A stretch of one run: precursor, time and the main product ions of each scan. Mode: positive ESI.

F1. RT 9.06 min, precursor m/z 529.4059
(95.0848 543),(165.0602 676),(178.0783 604),(179.0745 666),(180.1135 687),(181.0592 646)
(189.0935 604),(190.0515 891),(193.0808 912),(193.1471 697),(207.0648 1240),(209.0807 543)
(220.1109 655),(221.0468 543),(223.0552 574),(227.1113 604),(229.0748 553),(237.1082 522)
(267.1644 615),(281.1423 779),(286.1072 543),(308.1079 1117),(333.9734 625),(343.1800 594)
(354.2308 533),(368.0188 574),(383.2250 584),(409.3076 655),(420.2419 1271),(421.2376 594)
(438.1949 553),(452.3302 707),(472.1216 697),(527.1697 543),(527.3249 533),(529.4073 9999)

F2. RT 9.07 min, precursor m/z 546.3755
(118.8762 874),(121.0644 915),(151.0672 929),(151.0955 997),(157.0668 820),(157.0942 874)
(207.0639 1666),(217.1205 1326),(235.1286 833),(236.2150 833),(255.1723 806),(264.1361 929)
(276.1538 1284),(276.1976 861),(290.2104 833),(304.1499 2868),(305.1692 820),(320.1060 1926)
(332.2215 1516),(349.8442 956),(354.1931 1407),(377.3053 888),(378.2306 1858),(388.2417 806)
(414.2422 901),(416.2353 1134),(419.4073 942),(432.2324 2240),(433.2449 1052),(434.2480 2268)
(435.2639 1147),(437.2168 915),(489.3169 929),(543.3856 1379),(544.3593 3032),(546.3762 9999)

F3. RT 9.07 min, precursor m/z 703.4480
(131.0686 1023),(166.0869 1348),(181.0453 1136),(204.0861 1104),(207.1494 1006),(260.1313 1088)
(284.1232 1152),(297.1635 974),(309.1247 974),(325.1261 1088),(337.1744 2240),(354.2248 1023)
(357.1811 1152),(367.2731 1136),(376.1825 974),(435.7422 1039),(449.3004 2013),(451.6916 1330)
(488.3525 1120),(531.3064 1786),(543.4229 1006),(561.4908 974),(563.4976 1526),(566.3389 1055)
(589.4725 1169),(591.3242 1396),(621.4419 1039),(621.5148 1233),(643.4270 9999),(643.5116 1493)
(644.4348 2240),(645.4312 1493),(646.4302 1218),(701.4040 1997),(701.5107 1753),(703.4468 9350)

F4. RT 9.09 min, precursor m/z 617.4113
(105.0360 774),(107.0483 673),(208.0984 805),(211.0655 815),(223.1419 703),(233.0753 713)
(239.0890 1162),(240.0925 815),(245.1240 693),(250.1448 1050),(251.1440 1019),(281.1318 683)
(313.1674 785),(325.0921 713),(333.1371 1722),(357.2504 1193),(362.1838 683),(378.2516 765)
(417.2681 3191),(418.2590 693),(445.2932 897),(446.2525 2385),(463.2710 693),(488.3565 693)
(505.2880 1467),(506.2825 1600),(535.3932 795),(536.4099 958),(554.4011 1610),(557.3865 928)
(558.3882 999),(575.3902 999),(615.4035 734),(615.4546 765),(615.5693 774),(617.4111 9999)

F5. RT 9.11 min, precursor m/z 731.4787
(97.0976 865),(122.0967 797),(159.1538 838),(164.9180 825),(181.0455 986),(191.1407 810)
(211.0568 743),(259.0929 865),(281.1052 770),(298.2848 770),(376.3209 757),(388.1747 770)
(391.3026 797),(429.2635 757),(495.3620 784),(503.1440 851),(519.2775 784),(525.4175 1135)
(559.3445 1162),(571.4022 865),(573.3634 810),(578.3563 838),(601.4270 1297),(615.5961 797)
(617.4274 851),(619.3478 1041),(647.4106 851),(671.4600 2863),(672.4525 2054),(675.4051 1094)
(686.4361 9999),(687.4395 5434),(688.4421 3662),(729.3796 1216),(729.4417 1338),(731.4827 7363)

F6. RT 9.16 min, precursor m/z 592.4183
(122.1013 1622),(173.0946 1622),(176.1085 1792),(181.0839 3220),(190.1233 3874),(190.1502 2397)
(202.0835 1622),(217.1173 2517),(234.0692 1719),(235.1352 1622),(245.1147 5424),(251.0863 1647)
(263.1284 1694),(264.1332 1647),(268.1304 2929),(281.1393 4067),(286.1405 6196),(287.1442 1743)
(304.1606 4165),(305.1583 2009),(322.1663 9999),(323.1693 2131),(334.8860 1937),(339.1009 2082)
(350.1575 4721),(351.1699 1839),(434.2860 2807),(463.2851 2614),(477.2888 1671),(530.3605 1743)
(531.3453 1792),(551.3312 2445),(555.2814 2373),(589.4114 1671),(590.3616 1622),(592.4190 6367)

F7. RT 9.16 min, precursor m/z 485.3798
(105.0749 578),(109.0985 317),(111.1177 483),(153.1257 435),(187.0788 348),(223.0701 554)
(229.0207 348),(233.1881 348),(290.7460 420),(295.0395 514),(309.1984 428),(313.2736 317)
(317.1524 467),(328.3842 404),(341.2384 325),(353.8270 428),(367.3176 554),(367.3595 396)
(367.9846 412),(370.3566 475),(371.1681 475),(394.3530 388),(411.3292 475),(420.5159 333)
(425.2375 341),(448.9880 420),(475.3365 586),(480.3251 443),(482.2496 1077),(482.3444 483)
(482.4317 325),(483.2516 514),(483.3054 396),(483.4627 356),(483.6900 325),(485.3799 9999)

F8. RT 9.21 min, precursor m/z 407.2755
(60.0149 651),(121.0994 612),(145.0986 651),(152.1529 574),(157.0992 523),(170.0635 599)
(176.1495 421),(183.0258 3137),(201.0277 523),(205.0073 561),(218.0628 599),(220.8043 510)
(241.1411 383),(263.2051 829),(290.7728 688),(293.7567 306),(295.1499 9999),(296.1537 1301)
(296.1876 332),(296.3019 421),(327.1098 714),(367.1800 446),(383.3414 306),(383.8943 319)
(404.3474 344),(405.1553 931),(405.2513 472),(405.3194 421),(407.2745 6044)

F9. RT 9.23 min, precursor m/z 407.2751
(91.0556 906),(93.0352 984),(149.0254 719),(155.0328 719),(164.1148 812),(169.0951 1110)
(170.1307 812),(171.1305 531),(183.0263 5595),(183.0551 2250),(183.1244 516),(184.0311 625)
(184.8879 594),(193.1467 656),(199.0117 843),(201.0275 843),(204.1285 672),(225.1111 547)
(235.1863 875),(240.2773 922),(244.9746 719),(257.1797 578),(294.0052 719),(295.1003 828)
(295.1498 9999),(295.2301 843),(296.1503 1969),(298.3432 516),(327.8686 969),(363.2098 797)
(378.1819 734),(382.2404 797),(388.9310 578),(404.3950 656),(405.2883 1047),(407.2739 8095)

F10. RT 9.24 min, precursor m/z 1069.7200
(161.1334 258),(212.9759 213),(244.1663 292),(260.1659 279),(268.8399 233),(275.1873 225)
(278.0803 250),(286.9984 221),(287.7230 229),(319.2653 217),(325.0884 287),(340.9073 217)
(349.8773 237),(350.8783 358),(403.3209 221),(405.2928 562),(405.3381 267),(406.3283 400)
(407.1540 267),(407.2733 9999),(408.2794 2849),(409.2847 1371),(410.2812 229),(411.2840 221)
(423.9667 229),(481.2176 221),(528.3423 237),(548.2292 229),(593.0876 213),(616.3312 242)
(617.4019 242),(618.4160 217),(685.4332 867),(686.4421 317),(687.4633 246),(707.4776 242)

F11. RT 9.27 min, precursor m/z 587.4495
(87.0990 934),(109.1026 715),(115.0388 669),(117.0647 704),(118.0951 761),(132.1039 704)
(153.0666 623),(155.0429 784),(157.0992 784),(174.0819 680),(176.0704 738),(211.1033 773)
(216.1387 727),(228.0889 577),(241.1043 646),(274.1959 611),(292.0829 588),(345.1825 634)
(367.1421 853),(369.3432 623),(388.2654 646),(401.3551 761),(407.2669 623),(418.2359 623)
(419.2488 819),(447.3758 600),(456.2662 634),(475.2538 611),(476.2815 646),(514.3812 831)
(525.3166 727),(526.8865 634),(533.5513 623),(580.5009 588),(585.3629 646),(587.4465 9999)

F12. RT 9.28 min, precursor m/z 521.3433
(74.0942 1085),(81.0718 1008),(115.8998 915),(123.0786 1008),(139.9867 1039),(150.0249 1039)
(151.0749 1721),(161.8363 915),(162.9020 915),(169.0850 2605),(179.0699 3379),(197.0807 3581)
(208.1304 899),(209.0797 945),(235.1625 930),(243.1429 976),(261.1840 915),(281.0792 884)
(290.0652 1116),(302.0016 930),(305.1707 1628),(306.1743 961),(320.1831 976),(349.1959 2512)
(350.2000 2170),(353.2267 1488),(362.2452 1008),(381.2936 1194),(381.3208 1131),(409.2145 2170)
(461.3184 5595),(463.3335 1116),(479.2541 1395),(487.3829 899),(518.4339 899),(521.3408 9999)

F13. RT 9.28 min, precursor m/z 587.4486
(111.0466 384),(111.0780 369),(156.0720 405),(175.0907 449),(177.1168 456),(182.1174 456)
(205.1243 333),(207.1393 355),(214.1355 391),(219.1741 340),(222.1567 355),(230.1533 369)
(237.2339 376),(238.1077 1636),(238.1319 340),(255.1568 362),(293.1918 536),(296.1778 434)
(297.7021 449),(309.2160 376),(310.3041 355),(332.1161 340),(363.1653 369),(401.2202 478)
(405.3480 405),(408.8456 507),(461.2527 441),(462.2053 470),(466.9614 413),(478.2391 485)
(483.3187 355),(557.0443 369),(566.5291 355),(585.4382 810),(585.5704 369),(587.4528 9999)

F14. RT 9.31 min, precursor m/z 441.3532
(83.0508 746),(84.0447 733),(93.0679 923),(107.0475 1972),(125.0220 948),(129.0509 948)
(141.0139 923),(147.1147 632),(149.0960 796),(151.0711 683),(153.0542 809),(156.0992 733)
(156.1836 721),(157.0818 746),(159.0261 821),(160.0305 657),(167.0439 670),(173.0736 847)
(185.0477 657),(203.1401 632),(208.0958 746),(210.1448 733),(219.1180 998),(236.2029 644)
(248.0555 885),(254.2935 885),(274.8843 771),(311.2991 632),(317.1132 670),(328.1895 657)
(353.1680 809),(399.2471 683),(436.9216 746),(438.5005 759),(439.7392 670),(441.3540 9999)

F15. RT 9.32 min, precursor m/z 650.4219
(87.0471 690),(154.0837 718),(161.0632 654),(237.1111 608),(251.1349 663),(264.1265 700)
(284.1494 1961),(285.1514 875),(288.1479 598),(302.1671 626),(312.2137 617),(326.1613 829)
(344.1689 598),(349.2108 930),(366.1562 626),(396.2769 1317),(438.2779 810),(441.3206 718)
(456.2971 2146),(457.2991 810),(478.2720 3601),(506.3699 617),(508.4010 893),(538.3000 985)
(539.3019 948),(568.4194 4953),(569.4199 2219),(589.3751 912),(590.3967 5268),(591.4016 3462)
(591.4585 829),(592.4089 709),(646.4456 663),(647.4308 1041),(648.4371 976),(650.4213 9999)

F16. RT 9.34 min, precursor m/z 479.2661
(106.0367 1033),(107.0833 909),(119.0842 950),(121.1015 1074),(125.0579 950),(125.0957 1322)
(135.0815 1715),(138.1298 1012),(149.0255 1240),(151.0758 889),(155.0427 1053),(166.0893 1074)
(168.1761 909),(173.1074 971),(212.0920 1240),(219.1501 1157),(220.1783 1074),(251.0417 889)
(251.1267 1590),(252.0474 1116),(263.1694 1446),(267.1249 1280),(287.1938 992),(299.2469 1301)
(320.0863 909),(320.2215 929),(327.0844 1074),(338.2515 1136),(343.9016 1178),(357.2974 1136)
(408.2499 1343),(417.2886 950),(421.2818 1095),(464.0009 1053),(476.3275 1549),(479.2656 9999)

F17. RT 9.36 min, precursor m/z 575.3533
(105.0706 657),(115.0770 741),(120.9221 752),(156.8374 681),(201.1204 848),(205.0826 657)
(238.0574 752),(251.0893 2079),(262.2090 729),(267.1214 812),(277.1791 896),(290.1726 657)
(301.1444 657),(326.1715 1027),(331.1304 693),(350.1699 705),(351.1015 980),(351.1834 980)
(352.1038 932),(362.1835 788),(403.2481 669),(407.2400 669),(422.8251 693),(461.3010 1697)
(462.2818 1839),(463.2313 4277),(463.2867 860),(464.2336 872),(466.2728 669),(474.7718 705)
(496.3753 716),(515.3403 1529),(519.3423 776),(572.3879 1936),(573.4209 5112),(575.3506 9999)

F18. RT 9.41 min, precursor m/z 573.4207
(131.8505 831),(132.1086 915),(189.0908 873),(201.1266 929),(209.0405 831),(211.0833 831)
(221.0380 859),(235.2020 817),(237.1205 831),(242.1272 887),(251.0914 1999),(305.9074 929)
(339.6722 831),(346.1955 972),(348.1346 887),(349.1714 1661),(350.1738 1661),(423.7548 859)
(445.2469 1028),(460.2677 2014),(460.9751 873),(461.2991 2649),(462.2943 1775),(464.2554 1169)
(465.2396 1394),(487.3084 1240),(488.2978 2423),(489.3013 831),(490.2975 1282),(506.4010 1141)
(543.3725 1380),(570.3751 915),(570.4344 901),(571.3648 859),(571.4238 1070),(573.4221 9999)

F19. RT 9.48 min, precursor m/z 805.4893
(141.1121 795),(219.1733 1318),(252.9514 943),(267.1267 989),(285.2236 773),(314.1841 1466)
(360.1820 1045),(361.1764 1545),(383.1658 1556),(415.1741 9999),(416.1774 3069),(417.1884 909)
(471.2364 8896),(472.2423 3955),(473.2468 818),(527.3010 9023),(528.3004 2341),(529.3085 943)
(554.3589 864),(563.2238 2590),(564.2352 1500),(581.2399 2966),(582.2476 2113),(584.3537 852)
(619.2846 2602),(620.2886 864),(675.3517 875),(676.3452 1056),(684.4495 852),(684.5038 807)
(731.4105 2386),(744.4688 2761),(787.4841 1068),(802.4891 966),(803.4853 2455),(805.4871 5898)

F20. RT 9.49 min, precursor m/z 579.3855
(86.0780 1240),(87.0416 1220),(93.0738 1720),(105.0750 1160),(110.1079 1120),(125.0604 1460)
(132.1063 1100),(147.0810 1060),(187.1468 1280),(196.0916 1319),(197.0762 1300),(262.1743 1280)
(272.1426 1180),(279.1593 1140),(283.2675 1060),(284.1905 1180),(311.1626 1180),(320.1368 1300)
(338.1242 1120),(355.1295 1479),(365.2783 1240),(378.2833 1140),(384.2841 1280),(406.2489 1080)
(441.9727 1440),(447.7294 1379),(449.2028 1500),(449.2433 1140),(465.2449 3340),(466.2376 1639)
(467.2703 3960),(503.3083 1280),(519.3258 1280),(576.3835 1860),(577.3668 4279),(579.3838 9999)

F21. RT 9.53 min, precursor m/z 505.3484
(130.0853 763),(145.1059 779),(155.0652 929),(168.0578 945),(172.0552 1011),(176.0652 829)
(181.0939 1111),(182.0502 647),(188.0398 730),(189.0962 846),(200.1045 862),(249.1087 779)
(262.9634 1061),(271.1890 1011),(278.0974 779),(281.0993 1194),(291.2342 895),(311.2887 663)
(347.1836 829),(375.2194 879),(393.2236 4526),(393.2995 945),(393.9069 1061),(394.1910 779)
(394.2311 1310),(412.2528 879),(442.2943 746),(444.3369 1078),(457.2750 1111),(462.4443 812)
(467.1930 812),(470.8180 929),(502.3960 812),(503.2867 1576),(503.3328 2455),(505.3450 9999)

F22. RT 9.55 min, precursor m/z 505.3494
(152.1384 374),(160.0733 395),(178.0942 416),(190.0844 395),(209.0950 451),(226.1536 388)
(236.0930 331),(243.0435 395),(255.1375 501),(267.1936 374),(269.3165 381),(278.1836 423)
(279.0753 338),(281.0952 839),(281.1757 388),(285.1665 388),(290.1801 402),(339.1740 352)
(346.7763 388),(351.2552 599),(376.2496 360),(391.2113 578),(392.2105 571),(393.2218 2834)
(394.2253 1805),(394.2936 522),(397.4222 360),(457.2762 557),(458.2771 338),(502.3782 352)
(502.9977 465),(503.2904 543),(503.3321 2073),(503.3975 458),(503.5150 367),(505.3477 9999)

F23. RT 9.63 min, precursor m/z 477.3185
(105.0689 942),(116.0540 974),(119.0889 844),(140.1068 925),(143.0825 828),(154.0596 1835)
(193.1611 828),(194.1654 990),(197.1071 844),(208.1297 909),(213.1894 1104),(223.2188 1088)
(229.7435 844),(235.2175 1023),(237.1238 1136),(243.1989 1071),(251.0455 828),(252.0450 861)
(285.2071 1055),(288.1489 974),(308.2382 893),(322.2408 1039),(323.1816 1608),(365.1946 2842)
(365.2292 1039),(378.2896 1330),(403.2218 958),(417.3001 876),(418.1959 861),(419.3178 828)
(420.3386 942),(422.2629 958),(428.3550 828),(462.4149 1071),(475.3384 2402),(477.3184 9999)

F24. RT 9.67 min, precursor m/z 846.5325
(123.0852 353),(137.1109 365),(166.0947 365),(180.1161 353),(181.1287 449),(182.0878 348)
(184.1093 415),(186.1154 365),(245.1866 381),(277.1170 359),(306.1716 348),(324.3260 359)
(331.1095 370),(332.1884 482),(369.1600 353),(406.1874 460),(426.1807 420),(439.2560 387)
(442.2242 370),(477.3162 432),(499.3973 348),(521.2709 415),(602.8839 359),(607.4055 415)
(632.4111 365),(706.0361 359),(783.5195 471),(784.5090 583),(786.5157 1368),(787.5181 897)
(842.5752 454),(843.5411 1688),(843.6509 751),(844.5272 3371),(844.6367 611),(846.5323 9999)

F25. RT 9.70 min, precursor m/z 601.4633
(85.0996 319),(111.1178 347),(123.0875 388),(124.1107 341),(131.0870 382),(142.9493 463)
(176.1498 388),(184.0837 336),(190.1557 394),(201.1662 399),(208.1620 330),(214.1123 324)
(221.0824 336),(233.1608 324),(248.9269 341),(253.1380 319),(292.1613 388),(298.3164 382)
(300.2147 347),(335.1990 382),(339.1486 365),(368.2403 324),(375.1889 417),(380.2113 324)
(408.2107 336),(447.3006 347),(465.2661 347),(487.2951 330),(528.3574 376),(555.4689 382)
(589.3381 411),(599.3698 359),(599.4057 585),(599.5308 423),(599.9300 405),(601.4647 9999)

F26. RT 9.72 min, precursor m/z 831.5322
(105.0728 745),(115.0729 835),(119.0865 874),(157.1042 925),(166.0989 861),(263.2729 758)
(318.2045 771),(329.1517 797),(335.1950 745),(338.3323 874),(367.2335 745),(377.1201 784)
(409.7701 823),(431.3423 861),(560.3841 1195),(575.5923 990),(607.3827 951),(622.3875 835)
(664.4603 1157),(678.4523 823),(689.5169 1118),(733.2372 797),(736.9453 797),(745.9254 874)
(749.5299 1234),(750.5463 1427),(751.1794 823),(771.5173 4960),(772.5080 2468),(773.5164 1311)
(774.4667 1221),(783.6746 758),(815.6028 771),(828.5549 771),(829.5579 835),(831.5292 9999)

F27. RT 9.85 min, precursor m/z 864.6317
(77.9750 402),(149.0257 444),(166.1255 396),(177.1273 372),(206.1619 360),(215.1402 402)
(236.0104 510),(236.9460 384),(259.1611 402),(295.1214 354),(301.3075 372),(311.2923 348)
(362.2315 408),(376.1906 348),(388.1990 348),(405.2517 348),(411.1841 390),(413.2657 1810)
(414.1522 366),(414.2674 965),(417.3199 431),(432.2060 354),(434.1679 474),(434.2094 684)
(434.2541 390),(435.1701 390),(472.3313 1067),(473.3425 414),(474.3535 9999),(475.3578 2854)
(476.3630 828),(477.3214 2026),(478.3234 539),(487.2071 402),(663.3835 348),(862.5177 396)

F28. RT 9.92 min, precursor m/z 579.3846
(123.0454 362),(167.0722 520),(186.0930 362),(189.1782 503),(193.0831 737),(202.1201 362)
(210.1235 456),(211.0918 812),(213.1378 619),(225.0754 421),(240.1987 421),(253.1030 520)
(266.0801 444),(270.1620 397),(276.1118 479),(277.1433 374),(306.1819 380),(380.2380 485)
(396.6813 438),(413.2672 889),(421.2538 380),(432.7183 450),(465.2468 2549),(467.2599 1748)
(467.3304 392),(468.2685 415),(496.4162 654),(519.3764 479),(519.4160 392),(521.3088 380)
(525.4865 450),(576.4397 415),(577.2054 368),(577.3699 7519),(577.4528 765),(579.3851 9999)

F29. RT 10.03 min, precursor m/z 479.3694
(109.0944 801),(118.0606 965),(119.0867 1111),(123.1161 1421),(161.1315 692),(184.1889 692)
(184.8856 692),(190.0434 1038),(196.1648 1276),(197.1114 1784),(206.1192 856),(208.0548 1858)
(209.1210 892),(229.1291 1038),(235.7787 838),(236.0552 8612),(244.8383 911),(264.1416 911)
(288.2297 674),(292.1172 2988),(293.1169 747),(311.1311 801),(334.3225 838),(365.2024 947)
(366.1892 1056),(371.1759 1001),(378.4033 765),(404.2425 2988),(405.2359 710),(436.3239 838)
(438.3568 710),(476.3356 801),(476.3715 838),(477.3360 1221),(477.3846 892),(479.3715 9999)

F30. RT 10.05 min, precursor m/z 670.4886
(145.0820 2126),(156.1352 2959),(183.0818 1982),(194.8112 2040),(195.0989 2614),(200.0877 3650)
(200.2565 2097),(211.0577 3073),(228.0873 2385),(235.0954 1954),(237.0815 2356),(239.0866 3361)
(246.1495 3764),(266.1344 2097),(271.1631 2012),(277.1337 3017),(290.1361 5546),(293.1373 2442)
(308.1596 2241),(343.1876 1982),(344.1674 3047),(371.1912 2126),(392.2052 2097),(396.2722 2097)
(426.3212 3506),(427.3000 3562),(431.2892 2012),(467.1031 1982),(511.5722 1982),(556.3777 2241)
(610.4561 4685),(611.4703 2328),(618.3940 2241),(666.4933 2644),(667.5250 2097),(668.4993 9999)

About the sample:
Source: Pseudomonas aeruginosa
Mass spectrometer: maXis
Preparation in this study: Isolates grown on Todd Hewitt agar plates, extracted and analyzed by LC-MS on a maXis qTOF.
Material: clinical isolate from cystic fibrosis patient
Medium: Todd Hewitt agar
Dataset: CF Strains Todd Hewitt Agar
